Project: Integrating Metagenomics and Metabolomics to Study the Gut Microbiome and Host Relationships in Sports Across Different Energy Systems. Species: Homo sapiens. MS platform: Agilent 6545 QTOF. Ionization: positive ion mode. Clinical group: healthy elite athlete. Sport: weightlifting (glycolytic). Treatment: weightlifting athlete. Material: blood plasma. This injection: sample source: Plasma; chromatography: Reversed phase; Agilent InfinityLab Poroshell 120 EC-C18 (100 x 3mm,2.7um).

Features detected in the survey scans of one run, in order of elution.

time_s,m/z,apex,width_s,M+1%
877,337.330,2.5e3,9,-
877,335.295,2.5e3,8,-
877,412.296,2.2e3,9,-
877,374.304,2.1e3,5,-
877,726.554,1.8e3,29,-
877,714.503,1.7e3,12,-
877,477.394,1.5e3,17,-
878,628.464,8.3e3,5,31
878,435.347,2.7e3,10,-
878,521.384,2.2e3,17,-
878,561.411,1.7e3,6,-
878,717.556,1.7e3,5,-
879,519.405,5.5e3,5,-
879,537.416,4.6e3,5,-
879,493.389,4.4e3,7,-
879,797.453,3.6e3,37,70
879,560.403,2.4e3,4,-
879,823.642,2.1e3,43,-
879,920.454,2.0e3,55,-
879,184.088,2.0e3,8,-
879,924.489,1.8e3,28,-
880,161.096,1.0e4,4,-
880,492.376,2.5e3,13,-
880,633.471,2.4e3,16,-
880,720.554,1.7e3,8,-
880,896.454,1.7e3,48,-
880,912.524,1.6e3,32,-
880,861.504,1.4e3,30,-
880,830.693,1.3e3,17,-
881,531.366,4.6e3,5,-
881,678.554,3.5e3,31,-
881,702.538,1.6e3,6,-
881,922.464,1.6e3,38,-
881,777.470,1.5e3,17,-
881,863.514,1.5e3,9,-
881,858.498,1.5e3,17,-
882,788.348,1.8e3,17,-
882,617.475,1.7e3,20,-
882,479.334,1.7e3,7,-
882,813.740,1.5e3,10,-
882,803.540,1.4e3,10,-
883,329.248,9.9e3,3,-
883,584.438,7.6e3,6,38
883,835.658,3.3e3,5,-
883,764.593,2.1e3,13,-
883,779.605,2.1e3,18,-
883,821.652,1.7e3,9,-
883,468.383,1.6e3,6,-
884,781.617,4.7e3,7,-
884,814.573,3.7e3,22,-
884,790.615,3.3e3,54,-
884,713.500,3.0e3,34,-
884,816.622,2.9e3,8,-
884,853.555,2.6e3,30,-
884,850.564,2.5e3,46,-
884,800.539,2.3e3,27,-
884,804.664,2.0e3,12,-
884,433.366,2.0e3,18,-
884,860.614,1.9e3,9,-
884,236.238,1.8e3,19,-
884,859.602,1.6e3,11,-
884,393.321,1.4e3,12,-
885,774.599,5.7e3,35,-
885,777.525,2.1e3,47,-
885,102.091,1.8e3,21,-
885,578.484,1.6e3,7,-
885,339.271,1.5e3,6,-
885,887.516,1.4e3,13,-
885,824.637,1.3e3,10,-
885,855.572,1.3e3,6,-
886,820.609,5.8e3,7,-
886,640.537,2.9e3,18,52
886,277.216,2.0e3,15,-
886,746.653,1.8e3,8,-
886,302.020,1.7e3,23,-
886,864.494,1.7e3,19,-
886,726.620,1.6e3,11,-
886,878.459,1.4e3,6,-
886,391.356,1.4e3,9,-
887,540.412,8.1e3,6,43
887,798.632,3.0e3,10,-
887,543.400,2.4e3,4,-
887,98.972,1.7e3,59,-
887,664.458,1.4e3,8,-
888,310.311,8.6e3,6,-
888,239.237,6.8e3,4,-
888,465.218,4.2e3,4,-
888,378.299,2.9e3,8,-
888,767.537,2.5e3,10,-
888,797.661,2.4e3,6,-
888,813.555,1.8e3,8,-
888,501.393,1.8e3,9,-
888,445.368,1.6e3,25,-
889,429.374,4.0e3,43,-
889,719.577,2.6e3,42,-
889,97.101,2.1e3,15,-
889,575.391,1.9e3,23,-
889,87.936,1.5e3,17,-
889,298.378,1.4e3,9,-
889,757.672,1.4e3,10,-
889,560.402,1.2e3,8,-
890,84.946,1.7e3,9,-
890,679.510,1.3e3,6,-
891,379.227,8.5e3,6,-
891,499.378,4.8e3,4,-
891,539.371,3.4e3,4,-
891,755.579,3.4e3,14,-
891,444.347,2.8e3,4,-
891,776.570,2.5e3,17,-
891,461.324,2.3e3,7,-
891,794.512,2.1e3,11,-
891,399.250,1.6e3,18,-
891,726.506,1.5e3,12,-
891,702.560,1.4e3,22,-
891,122.054,1.4e3,11,-
891,485.385,1.3e3,8,-
892,281.248,6.9e3,9,-
892,801.657,1.5e3,9,-
892,589.448,1.5e3,8,-
892,563.427,1.4e3,5,-
893,250.087,9.2e3,4,-
893,535.399,8.6e3,8,-
893,496.386,7.8e3,6,30
893,232.076,3.6e3,4,-
893,574.386,2.8e3,4,-
893,299.259,2.0e3,4,-
893,371.101,1.8e3,23,-
893,858.494,1.7e3,16,-
893,916.516,1.3e3,6,-
894,249.185,2.8e3,5,-
894,755.601,2.2e3,17,-
894,133.101,2.0e3,9,-
894,137.133,2.0e3,13,-
894,470.421,1.5e3,11,-
894,631.454,1.4e3,8,-
895,596.510,3.5e3,16,-
895,414.431,3.4e3,7,-
895,823.536,2.5e3,50,-
895,933.511,2.5e3,64,-
895,865.521,1.7e3,9,-
895,118.967,1.5e3,19,-
895,163.075,1.3e3,6,-
896,774.590,5.8e3,11,-
896,473.363,5.1e3,5,-
896,467.374,4.9e3,8,37
896,536.468,4.4e3,4,-
896,835.662,4.0e3,6,-
896,821.623,3.7e3,39,-
896,513.356,3.2e3,12,-
896,733.610,2.8e3,9,-
896,376.319,1.6e3,7,-
896,62.929,1.5e3,14,-
897,305.248,8.3e3,4,-
897,766.533,5.0e3,28,47
897,788.663,4.6e3,15,33
897,781.616,4.2e3,13,-
897,354.337,3.0e3,10,-
897,847.545,2.6e3,34,-
897,776.606,2.2e3,19,-
897,770.510,2.0e3,23,-
897,815.574,1.8e3,27,-
897,105.034,1.7e3,15,-
897,804.658,1.7e3,7,-
897,807.686,1.7e3,8,-
897,878.699,1.4e3,8,-
898,452.359,9.1e3,5,28
898,859.599,2.0e3,6,-
898,730.579,2.0e3,6,-
898,934.519,1.9e3,51,-
899,559.398,5.4e3,6,-
899,824.613,2.0e3,21,-
899,458.348,1.9e3,44,-
899,794.515,1.7e3,9,-
899,727.553,1.7e3,7,-
899,349.295,1.6e3,19,-
899,779.578,1.6e3,7,-
899,890.520,1.5e3,15,-
899,719.537,1.4e3,7,-
900,774.653,2.2e3,42,-
900,886.510,2.2e3,50,67
900,279.093,2.1e3,68,-
901,774.565,5.2e3,17,-
901,932.508,4.0e3,101,-
901,270.280,2.7e3,10,-
901,557.382,2.7e3,28,-
901,177.113,1.8e3,44,-
901,801.616,1.7e3,25,-
901,948.479,1.7e3,7,-
901,435.347,1.4e3,7,-
902,645.499,2.3e3,7,-
903,408.333,7.4e3,5,-
903,501.394,4.3e3,6,46
903,552.427,3.2e3,5,-
903,719.572,3.1e3,8,-
903,672.527,2.8e3,13,-
903,848.645,2.4e3,21,-
903,912.526,1.9e3,11,-
904,491.373,5.4e3,11,35
904,541.388,5.3e3,7,54
904,485.326,3.3e3,12,-
